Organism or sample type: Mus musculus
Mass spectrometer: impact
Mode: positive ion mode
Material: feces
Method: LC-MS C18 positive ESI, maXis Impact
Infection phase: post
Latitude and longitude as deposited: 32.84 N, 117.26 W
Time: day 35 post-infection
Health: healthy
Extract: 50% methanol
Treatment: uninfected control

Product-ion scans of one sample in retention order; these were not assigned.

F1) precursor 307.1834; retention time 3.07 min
strong [over 40%]	112.0910; 70.0705
medium [10 to 40%]	137.0635; 110.0763; 170.0995; 175.1234; 84.0859; 130.0894; 86.1015; 188.0745; 120.0842
weak [up to 10%]	162.0602; 305.1508; 107.0572; 72.0859; 147.1156; 130.0671; 243.1139; 146.0651; 121.0698; 264.2067; 136.0795

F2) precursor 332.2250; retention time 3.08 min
strong [over 40%]	173.1313; 132.0477
medium [10 to 40%]	330.1210; 244.1103; 128.1104; 105.0609
weak [up to 10%]	101.0755; 120.0852; 86.1006; 216.1155; 72.0865; 129.1066; 187.1466; 174.1353; 133.0523; 201.1267; 121.0886; 110.0997; 136.0800; 137.0515; 74.0651; 84.0487

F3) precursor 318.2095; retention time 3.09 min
strong [over 40%]	159.1164; 102.0947
medium [10 to 40%]	173.1321; 277.1326; 86.1008; 110.0751; 123.1201; 72.0854; 84.0855; 170.0635; 130.0918; 114.0945; 120.0849; 128.1106; 129.1061; 316.2131; 147.1161; 302.1271; 116.0747; 231.0793; 259.1218
weak [up to 10%]	151.0414

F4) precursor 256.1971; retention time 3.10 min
strong [over 40%]	238.1822; 220.1726
medium [10 to 40%]	239.1875; 225.0561
weak [up to 10%]	84.0858; 221.1758; 199.0775; 108.0853; 120.0849; 132.0473; 198.1520; 96.0838; 86.1018; 124.1162; 94.0700; 93.0747; 218.1602; 234.9527; 122.1006; 112.1151; 110.0744; 212.0556

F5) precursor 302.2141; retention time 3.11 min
strong [over 40%]	143.1212; 72.0858; 86.1013; 195.0945
medium [10 to 40%]	110.0756; 157.1381; 84.0853; 285.1256; 171.1173; 120.0861
weak [up to 10%]	130.0892; 144.1063; 144.1243; 132.1074; 130.0677; 87.1047; 70.0707; 159.0952; 147.1180; 231.1705; 98.1012; 129.1048

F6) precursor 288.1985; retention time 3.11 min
strong [over 40%]	129.1067; 170.0993; 72.0866
medium [10 to 40%]	86.1009; 120.0842; 180.0839; 216.1057; 143.1211; 130.0710; 110.0746; 156.0840; 272.0974; 168.0827; 132.1054
weak [up to 10%]	107.0531; 130.1255; 132.0859; 130.1063; 210.0941; 136.0766; 175.1220; 226.0925

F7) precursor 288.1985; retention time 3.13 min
strong [over 40%]	170.0992; 132.1053; 86.1014; 129.1060; 143.1214; 72.0862; 189.1269; 180.0827
medium [10 to 40%]	168.0827; 216.1043; 171.1032; 110.0757; 120.0857; 210.0966; 84.0856; 107.0524; 130.1269; 130.0698; 244.1086; 147.1161; 226.0886; 182.0982

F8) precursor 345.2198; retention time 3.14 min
strong [over 40%]	187.1110; 201.1257; 86.1010
medium [10 to 40%]	142.0895; 169.1009; 141.1050; 127.0899; 166.0901; 72.0856; 212.0913; 136.0779; 229.1192; 132.1053; 329.1125; 130.0904; 84.0857; 120.0840; 183.1145; 132.0487; 146.0637; 186.1276; 200.1409

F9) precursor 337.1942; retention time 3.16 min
strong [over 40%]	289.2051; 86.1016
medium [10 to 40%]	120.0838; 112.0902; 335.2093; 157.1366; 322.1437; 70.0714; 147.1162; 234.1258; 130.0892; 84.0856; 258.1463; 290.1978; 146.0649; 337.1895; 129.1064; 162.1052; 137.0625; 188.0845; 110.0752; 274.1925

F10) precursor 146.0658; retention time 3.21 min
strong [over 40%]	128.0532
medium [10 to 40%]	146.0635; 129.0502; 91.0588; 117.0611
weak [up to 10%]	105.0491; 118.0685; 130.0464; 101.0429; 77.0436; 95.0539; 119.0527; 75.0279

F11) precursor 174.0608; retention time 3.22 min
strong [over 40%]	128.0530; 146.0634
medium [10 to 40%]	132.0474; 129.0501
weak [up to 10%]	91.0588; 104.0534; 118.0688; 147.0671; 117.0612; 105.0490; 130.0680

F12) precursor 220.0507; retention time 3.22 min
strong [over 40%]	146.0638; 128.0530
medium [10 to 40%]	202.0196; 184.0107; 132.0479; 107.0525; 147.0658
weak [up to 10%]	186.0255; 130.0701; 174.0273; 162.0585; 192.0359; 117.0599; 145.0553; 204.0361; 118.0675; 176.0389; 121.0676; 129.0553; 192.0145; 174.0578; 105.0508

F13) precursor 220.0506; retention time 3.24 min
strong [over 40%]	146.0632; 128.0529
medium [10 to 40%]	202.0203; 107.0526; 160.0783; 147.0643; 130.0687; 132.0466; 118.0687; 184.0092; 204.0367
weak [up to 10%]	186.0278; 117.0618; 145.0541; 192.0112; 120.0832; 201.9991; 162.0193; 103.0576; 162.0592; 91.0599; 132.0846

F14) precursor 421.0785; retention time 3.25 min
strong [over 40%]	266.0354; 248.0249
medium [10 to 40%]	230.0157; 136.0788; 146.0638; 86.1001; 238.0405; 240.0562; 204.0349; 186.0253; 120.0835; 284.0457; 267.0416; 220.0300; 147.1151
weak [up to 10%]	192.0690; 222.0476; 110.0750; 249.0279; 173.1314; 143.1207; 174.0564

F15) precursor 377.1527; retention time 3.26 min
strong [over 40%]	243.0897
medium [10 to 40%]	377.1472; 172.0908; 244.0929
weak [up to 10%]	120.0850; 216.0793; 200.0840; 86.1021; 166.0907; 146.0628; 185.0971; 266.0370; 359.1371; 136.0790; 245.0979; 110.0756; 130.0885; 84.0847; 70.0696; 129.1037; 198.0709; 159.0921

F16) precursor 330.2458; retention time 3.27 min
strong [over 40%]	86.1013; 185.1679
medium [10 to 40%]	72.0864; 268.1332; 231.1733; 70.0707; 146.0629; 169.1363; 136.0795; 120.0845; 110.0759; 229.1584; 217.1555; 213.1604
weak [up to 10%]	130.0919; 215.1428; 312.0152; 173.1341; 284.0221; 266.0358; 151.0514; 147.1154

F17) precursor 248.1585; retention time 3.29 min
strong [over 40%]	225.0938; 155.1213
medium [10 to 40%]	112.1158; 226.0977; 210.0705; 131.0530; 84.0860; 107.0535; 113.0750
weak [up to 10%]	120.0607; 91.0590; 182.0747; 179.0889; 119.0525; 197.0982; 207.0840; 103.0582; 229.2060; 211.0771; 181.0686; 104.0652; 156.1248

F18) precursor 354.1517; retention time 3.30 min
strong [over 40%]	150.0585; 152.0743; 130.0688; 163.0897; 281.1311; 136.0792
medium [10 to 40%]	225.0891; 249.1067; 120.0851; 275.1200; 134.0637; 293.1303; 207.0795; 263.1193; 159.0947; 159.1158; 280.1222; 267.1145; 279.1152; 161.0744; 310.1599; 158.0884

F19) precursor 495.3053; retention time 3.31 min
strong [over 40%]	466.2711; 478.2714
medium [10 to 40%]	421.2133; 155.1213; 467.2740; 452.2553; 225.0935; 112.1159; 350.1765; 129.1424; 100.0801; 479.2749; 253.0885; 422.2166; 453.2584; 271.0987
weak [up to 10%]	229.2045; 213.0936; 84.0857; 324.1610; 368.1877; 171.1525

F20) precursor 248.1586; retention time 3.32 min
strong [over 40%]	225.0935; 155.1213
medium [10 to 40%]	112.1157; 84.0856; 210.0699; 107.0531; 226.0970; 113.0745
weak [up to 10%]	131.0529; 91.0591; 120.0607; 119.0528; 182.0753; 207.0832; 179.0879; 197.0984; 156.1240; 103.0580; 229.2056; 211.0771; 129.1418; 104.0656

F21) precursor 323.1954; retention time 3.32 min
strong [over 40%]	110.0752; 120.0850; 159.0956
medium [10 to 40%]	86.1013; 164.1102; 130.0692; 147.1159; 129.1060; 84.0855; 270.1241; 130.0906; 303.1474; 187.0888; 132.0838; 221.1055; 156.0806; 176.0835; 225.1029; 124.0789; 136.0797; 250.0870; 227.1553

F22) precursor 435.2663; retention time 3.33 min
strong [over 40%]	185.1678; 227.1047; 199.1104; 86.1012; 204.1372; 318.1800; 173.1317
medium [10 to 40%]	215.1428; 329.1820; 431.2626; 130.0910; 70.0704; 147.1165; 301.1527; 129.1051; 72.0860; 136.0785; 120.0867; 201.1266; 84.0854; 340.1899; 159.0939

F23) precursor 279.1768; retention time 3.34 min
strong [over 40%]	86.1013; 120.0844
medium [10 to 40%]	191.0737
weak [up to 10%]	69.0757; 166.0891; 103.0587; 163.0777; 121.0883; 87.1046; 130.0672; 107.0530; 146.0642; 149.0604; 84.0848; 192.0759; 148.0566; 110.0735; 167.0840; 167.1144; 159.0931; 160.0511; 170.0665

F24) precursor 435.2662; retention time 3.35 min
strong [over 40%]	199.1102; 86.1014; 227.1061; 185.1678; 318.1788; 204.1373
medium [10 to 40%]	129.1071; 70.0706; 147.1171; 215.1413; 120.0853; 173.1311; 431.2650; 84.0857; 329.1836; 136.0777; 130.0900; 340.1895; 72.0863; 228.1086; 329.6863; 110.0759

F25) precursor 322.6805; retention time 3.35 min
strong [over 40%]	110.0751; 124.0793
medium [10 to 40%]	120.0834; 86.1005; 159.0936; 303.1511; 146.0649; 176.0865; 130.0692; 221.1057; 130.0905; 129.1050; 136.0783; 147.1171; 267.1112; 84.0845; 72.0860; 156.0809; 132.0846; 164.1088
weak [up to 10%]	255.0748; 84.0500

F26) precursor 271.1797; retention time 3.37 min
strong [over 40%]	107.0531; 150.0705; 155.1214
medium [10 to 40%]	191.0730; 112.1158; 165.0940; 163.0786; 84.0854; 135.0478; 206.1200; 113.0750
weak [up to 10%]	121.0681; 151.0764; 148.0550; 108.0563; 129.1426; 156.1246; 133.0679; 229.2047; 105.0481; 160.0549; 134.0769

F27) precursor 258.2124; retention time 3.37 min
strong [over 40%]	240.1983
medium [10 to 40%]	222.1874; 258.2088
weak [up to 10%]	241.2014; 223.1914; 95.0906; 81.0753; 70.0708; 140.1098

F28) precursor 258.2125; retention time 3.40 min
strong [over 40%]	240.1982; 222.1877
weak [up to 10%]	241.2017; 95.0897; 81.0745; 223.1922; 70.0701; 121.1051

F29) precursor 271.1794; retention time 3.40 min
strong [over 40%]	107.0528; 155.1214; 150.0706; 112.1162; 191.0732
medium [10 to 40%]	165.0942; 135.0476; 121.0681; 163.0784; 84.0860; 223.0295; 206.1202; 148.0551; 241.0392; 113.0744; 151.0770
weak [up to 10%]	205.0196; 129.1416; 211.0376; 108.0569; 197.1294; 149.0631

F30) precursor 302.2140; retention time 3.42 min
strong [over 40%]	86.1012; 143.1213
medium [10 to 40%]	132.1060
weak [up to 10%]	218.1569; 102.0948; 144.1235; 189.1264; 159.0948; 110.0749; 223.0306; 107.0527; 241.0425; 123.1202; 202.1099; 216.1242; 120.0837; 195.0141; 130.0684; 145.0519; 171.1176; 159.0690; 69.0755
